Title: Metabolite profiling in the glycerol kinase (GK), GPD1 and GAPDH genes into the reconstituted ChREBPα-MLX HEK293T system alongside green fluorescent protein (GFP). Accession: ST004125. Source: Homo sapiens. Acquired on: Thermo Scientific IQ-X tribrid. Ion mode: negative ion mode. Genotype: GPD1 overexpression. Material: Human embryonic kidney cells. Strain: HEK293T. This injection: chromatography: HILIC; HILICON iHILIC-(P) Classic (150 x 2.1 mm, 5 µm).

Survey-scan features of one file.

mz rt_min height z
568.303 15.00 2.0e4 2
641.281 15.00 2.0e4 -
880.691 15.00 2.0e4 -
729.410 15.00 1.9e4 -
124.002 15.00 1.4e4 -
588.299 15.00 1.3e4 -
734.734 15.03 2.2e5 1
840.698 15.03 2.0e5 1
342.883 15.03 1.6e5 1
681.752 15.03 1.3e5 1
648.766 15.03 1.2e5 1
701.748 15.03 1.2e5 1
595.784 15.03 1.1e5 1
754.731 15.03 8.3e4 1
668.762 15.03 7.4e4 1
787.716 15.03 6.8e4 -
409.356 15.03 6.7e4 -
461.837 15.03 6.3e4 -
356.374 15.03 6.3e4 -
807.713 15.03 5.3e4 -
376.371 15.03 4.9e4 -
774.726 15.03 4.1e4 -
868.682 15.03 2.9e4 -
682.254 15.03 2.1e4 -
322.887 15.03 1.2e4 -
856.672 15.05 1.4e5 -
636.757 15.05 1.2e5 1
689.739 15.05 1.1e5 -
603.771 15.05 1.0e5 1
656.753 15.05 9.9e4 1
575.788 15.05 9.0e4 1
583.775 15.05 8.2e4 -
709.735 15.05 7.9e4 1
432.873 15.05 7.7e4 -
742.721 15.05 7.6e4 -
762.717 15.05 6.0e4 -
498.845 15.05 5.9e4 -
795.703 15.05 5.5e4 -
481.829 15.05 5.5e4 -
417.343 15.05 3.9e4 -
538.837 15.05 3.6e4 -
500.824 15.05 3.3e4 -
521.822 15.05 2.8e4 -
604.809 15.05 2.6e4 -
465.834 15.05 2.4e4 -
505.827 15.05 2.1e4 -
678.748 15.05 2.1e4 -
542.802 15.05 1.8e4 -
496.826 15.05 1.5e4 -
578.772 15.08 2.2e5 -
284.898 15.08 2.1e5 -
750.708 15.08 1.5e5 1
309.893 15.08 1.5e5 -
415.858 15.08 1.1e5 -
392.880 15.08 8.8e4 -
697.726 15.08 8.7e4 -
872.646 15.08 8.6e4 -
611.758 15.08 8.1e4 -
664.740 15.08 8.0e4 -
293.898 15.08 8.0e4 -
717.722 15.08 7.7e4 -
469.824 15.08 7.4e4 -
477.811 15.08 7.1e4 -
684.736 15.08 5.9e4 -
359.870 15.08 5.9e4 -
725.709 15.08 5.4e4 -
770.704 15.08 5.3e4 -
758.695 15.08 5.0e4 -
778.691 15.08 3.8e4 -
580.771 15.08 3.7e4 -
425.330 15.08 3.4e4 -
81.991 15.08 3.3e4 -
554.811 15.08 3.3e4 -
364.361 15.08 3.1e4 -
790.700 15.08 3.1e4 -
686.735 15.08 2.7e4 -
537.796 15.08 2.2e4 -
806.674 15.08 2.1e4 -
660.718 15.10 2.1e5 1
371.846 15.10 2.1e5 1
269.901 15.10 1.8e5 -
286.916 15.10 1.6e5 -
391.841 15.10 1.4e5 1
326.909 15.10 1.2e5 -
766.682 15.10 1.2e5 -
652.731 15.10 9.6e4 1
485.798 15.10 9.0e4 1
288.895 15.10 8.2e4 -
705.713 15.10 7.6e4 -
619.744 15.10 7.6e4 -
599.749 15.10 6.9e4 -
591.762 15.10 6.7e4 1
672.727 15.10 6.0e4 -
713.700 15.10 5.8e4 -
253.906 15.10 5.5e4 -
888.620 15.10 5.3e4 -
700.710 15.10 4.6e4 -
680.714 15.10 4.3e4 -
180.932 15.10 4.2e4 -
733.696 15.10 4.0e4 -
497.803 15.10 3.9e4 -
514.818 15.10 3.8e4 -
516.797 15.10 3.4e4 -
702.709 15.10 3.3e4 -
481.808 15.10 2.6e4 -
125.981 15.10 2.5e4 -
272.901 15.10 2.3e4 -
142.996 15.10 2.3e4 -
399.863 15.10 1.6e4 -
285.932 15.10 1.4e4 -
594.746 15.13 1.8e5 -
379.833 15.13 1.4e5 1
220.944 15.13 1.4e5 -
676.691 15.13 1.4e5 -
782.655 15.13 1.0e5 -
668.704 15.13 7.6e4 -
556.752 15.13 7.4e4 -
607.736 15.13 7.1e4 -
493.784 15.13 7.0e4 -
501.771 15.13 6.1e4 -
431.831 15.13 6.0e4 -
399.830 15.13 5.7e4 -
627.732 15.13 5.7e4 -
448.847 15.13 5.3e4 -
635.718 15.13 5.2e4 -
596.744 15.13 4.8e4 -
716.684 15.13 4.6e4 -
375.844 15.13 4.3e4 -
530.792 15.13 4.1e4 -
784.655 15.13 2.8e4 -
570.784 15.13 2.5e4 -
415.837 15.13 2.1e4 -
553.770 15.13 2.0e4 -
243.922 15.13 1.8e4 -
206.929 15.13 1.4e4 -
440.802 15.15 2.0e5 1
610.720 15.15 1.3e5 -
692.665 15.15 1.2e5 -
325.867 15.15 1.1e5 -
203.929 15.15 9.2e4 -
387.820 15.15 7.8e4 1
200.942 15.15 7.4e4 -
572.726 15.15 7.3e4 -
798.629 15.15 7.2e4 -
358.857 15.15 6.8e4 -
814.603 15.15 6.2e4 -
309.872 15.15 5.4e4 -
447.805 15.15 5.3e4 -
684.678 15.15 4.8e4 -
187.934 15.15 4.7e4 -
612.718 15.15 4.4e4 -
509.759 15.15 4.4e4 -
694.664 15.15 4.4e4 -
532.771 15.15 4.3e4 -
513.777 15.15 3.6e4 -
300.872 15.15 3.4e4 -
732.658 15.15 3.1e4 -
497.782 15.15 2.6e4 -
204.904 15.15 2.1e4 -
431.811 15.15 2.1e4 -
204.924 15.15 1.9e4 -
306.867 15.15 1.8e4 -
198.962 15.15 1.6e4 -
222.942 15.15 1.3e4 -
586.701 15.18 2.0e5 -
285.875 15.18 1.6e5 -
302.890 15.18 1.2e5 -
180.952 15.18 1.2e5 -
304.869 15.18 1.2e5 -
456.776 15.18 1.0e5 1
626.694 15.18 9.8e4 -
341.841 15.18 8.9e4 -
708.639 15.18 8.6e4 -
156.952 15.18 8.6e4 -
407.814 15.18 8.0e4 -
588.700 15.18 7.2e4 -
269.880 15.18 5.6e4 -
163.937 15.18 5.1e4 -
548.745 15.18 5.1e4 -
463.779 15.18 4.6e4 -
628.692 15.18 4.4e4 -
830.577 15.18 4.2e4 -
710.638 15.18 3.9e4 -
395.807 15.18 3.6e4 -
529.751 15.18 3.5e4 -
546.766 15.18 3.5e4 -
480.794 15.18 3.4e4 -
391.818 15.18 3.3e4 -
748.632 15.18 3.1e4 -
287.873 15.18 3.0e4 -
325.846 15.18 3.0e4 -
832.575 15.18 2.8e4 -
566.718 15.18 2.4e4 -
517.745 15.18 2.3e4 -
602.733 15.18 1.8e4 -
550.744 15.18 1.8e4 -
750.630 15.18 1.8e4 -
447.785 15.18 1.7e4 -
426.807 15.18 1.7e4 -
288.875 15.18 1.7e4 -
304.888 15.18 1.7e4 -
529.729 15.18 1.7e4 -
409.811 15.18 1.5e4 -
403.794 15.18 1.4e4 -
360.855 15.18 1.3e4 -
520.729 15.20 2.2e5 -
602.675 15.20 1.6e5 -
301.849 15.20 9.5e4 -
522.728 15.20 8.5e4 -
642.668 15.20 7.5e4 -
236.918 15.20 6.9e4 -
318.864 15.20 6.7e4 -
194.908 15.20 6.6e4 -
604.674 15.20 6.3e4 -
724.613 15.20 5.9e4 -
564.719 15.20 5.7e4 -
442.781 15.20 5.4e4 -
423.787 15.20 5.3e4 -
219.903 15.20 5.0e4 1
158.970 15.20 4.9e4 -
846.551 15.20 4.6e4 -
285.854 15.20 4.3e4 -
139.975 15.20 3.6e4 -
141.955 15.20 3.5e4 -
644.666 15.20 3.3e4 -
562.740 15.20 2.9e4 -
472.750 15.20 2.8e4 -
282.887 15.20 2.7e4 -
686.657 15.20 2.7e4 -
726.612 15.20 2.5e4 -
479.753 15.20 2.4e4 -
545.725 15.20 2.3e4 -
862.525 15.20 2.3e4 -
764.605 15.20 2.3e4 -
203.908 15.20 2.2e4 -
407.792 15.20 2.1e4 -
496.768 15.20 2.1e4 -
848.550 15.20 1.9e4 -
402.788 15.20 1.9e4 -
655.657 15.20 1.8e4 -
404.825 15.20 1.8e4 -
224.883 15.20 1.7e4 -
864.523 15.20 1.6e4 -
166.936 15.20 1.5e4 -
343.840 15.20 1.4e4 -
468.760 15.20 1.4e4 -
304.848 15.20 1.3e4 -
320.862 15.20 1.3e4 -
316.846 15.20 1.3e4 -
346.822 15.20 1.3e4 -
536.703 15.23 1.3e5 -
618.649 15.23 1.0e5 1
416.764 15.23 9.9e4 -
580.693 15.23 6.5e4 -
538.702 15.23 6.0e4 -
458.755 15.23 4.9e4 -
322.841 15.23 4.5e4 -
357.815 15.23 4.5e4 -
658.642 15.23 4.2e4 -
740.587 15.23 3.7e4 -
374.830 15.23 3.4e4 -
420.799 15.23 3.4e4 -
298.861 15.23 3.2e4 -
439.761 15.23 3.0e4 -
582.692 15.23 2.9e4 -
702.631 15.23 2.8e4 -
660.640 15.23 2.1e4 -
742.585 15.23 2.0e4 -
578.714 15.23 1.9e4 -
303.847 15.23 1.9e4 -
341.820 15.23 1.8e4 -
484.734 15.23 1.8e4 -
561.699 15.23 1.8e4 -
172.926 15.23 1.7e4 -
280.850 15.23 1.7e4 -
362.796 15.23 1.6e4 -
216.916 15.23 1.4e4 -
840.544 15.23 1.3e4 -
758.559 15.23 1.3e4 -
878.499 15.23 1.3e4 -
704.630 15.23 1.3e4 -
496.711 15.25 2.0e5 1
196.926 15.25 6.8e4 -
552.678 15.25 5.7e4 -
596.667 15.25 4.5e4 -
634.623 15.25 4.3e4 -
317.823 15.25 4.1e4 -
554.676 15.25 3.4e4 -
74.968 15.25 2.9e4 -
334.838 15.25 2.9e4 -
598.666 15.25 2.3e4 -
756.561 15.25 2.0e4 -
301.828 15.25 2.0e4 -
252.892 15.25 1.9e4 -
718.605 15.25 1.9e4 -
460.754 15.25 1.8e4 -
674.615 15.25 1.7e4 -
500.708 15.25 1.5e4 -
418.762 15.25 1.5e4 -
373.789 15.25 1.5e4 -
495.727 15.25 1.4e4 -
676.614 15.25 1.3e4 -
512.742 15.25 1.3e4 -
156.913 15.28 1.2e5 -
430.739 15.28 9.3e4 -
512.685 15.28 7.4e4 -
436.773 15.28 4.2e4 -
260.905 15.28 4.1e4 -
432.737 15.28 3.9e4 -
514.683 15.28 3.7e4 -
474.729 15.28 3.2e4 -
636.621 15.28 2.9e4 -
240.857 15.28 2.8e4 -
179.911 15.28 2.6e4 -
138.938 15.28 1.9e4 -
612.641 15.28 1.7e4 -
236.847 15.28 1.7e4 -
476.727 15.28 1.5e4 -
734.579 15.28 1.5e4 -
568.651 15.28 1.4e4 -
438.772 15.28 1.4e4 -
650.597 15.28 1.4e4 -
378.770 15.28 1.3e4 -
296.824 15.28 1.3e4 -
116.956 15.31 2.7e4 -
95.986 15.33 2.0e5 -
114.980 15.33 6.7e4 -
97.965 15.33 2.9e4 -
130.975 15.33 1.8e4 -
97.984 15.33 1.7e4 -
154.922 15.33 1.3e4 -
154.919 15.33 1.3e4 -
74.968 15.36 5.6e4 -
116.964 15.36 4.2e4 -
90.936 15.36 2.5e4 -
100.965 15.36 1.8e4 -
134.926 15.36 1.6e4 -
116.965 15.36 1.6e4 -
96.977 15.39 2.4e4 -
134.047 15.44 1.1e5 -
162.960 15.47 2.2e5 -
228.932 15.47 1.8e5 -
310.877 15.47 1.2e5 -
350.870 15.47 7.5e4 -
416.841 15.47 6.3e4 -
294.903 15.47 6.0e4 -
366.844 15.47 4.9e4 -
432.815 15.47 4.3e4 -
268.924 15.47 4.2e4 -
184.968 15.47 2.7e4 -
140.978 15.47 2.3e4 -
204.970 15.47 2.2e4 -
472.808 15.47 2.1e4 -
164.978 15.47 1.6e4 -
246.903 15.47 1.5e4 -
187.955 15.47 1.5e4 -
103.999 15.47 1.4e4 -
288.895 15.47 1.3e4 -
126.031 15.52 4.3e4 1
145.098 15.52 2.7e4 -
123.902 15.52 1.7e4 -
248.973 15.55 5.5e4 -
306.076 15.58 3.5e4 -
115.003 15.58 1.5e4 -
119.976 15.60 3.5e4 -
85.999 15.60 1.3e4 -
120.972 15.63 2.7e4 -
115.003 15.66 1.5e4 -
78.959 15.71 2.2e4 -
130.087 15.74 8.7e4 -
91.030 15.74 2.7e4 -
115.059 15.74 1.8e4 -
96.009 15.77 5.1e4 -
132.868 15.77 2.9e4 -
134.865 15.77 1.7e4 -
88.040 15.82 2.1e5 -
121.041 15.87 9.1e4 -
102.019 15.87 4.5e4 -
88.040 15.93 2.1e5 -
228.931 15.93 3.2e4 -
126.031 16.04 5.2e4 1
224.165 16.06 4.4e4 -
116.072 16.09 8.1e4 -
98.967 16.09 6.0e4 -
88.040 16.12 2.1e5 -
115.003 16.12 1.7e4 -
84.009 16.15 1.6e4 -
134.047 16.17 1.5e5 -
114.902 16.17 2.3e4 -
162.960 16.23 5.1e4 -
228.931 16.23 3.0e4 -
188.939 16.23 2.9e4 -
113.055 16.23 2.5e4 -
85.004 16.25 1.9e4 -
88.040 16.28 2.1e5 -
115.003 16.28 1.7e4 -
96.977 16.34 3.9e4 -
181.071 16.39 1.4e4 -
118.051 16.42 1.3e5 -
102.019 16.42 4.6e4 -
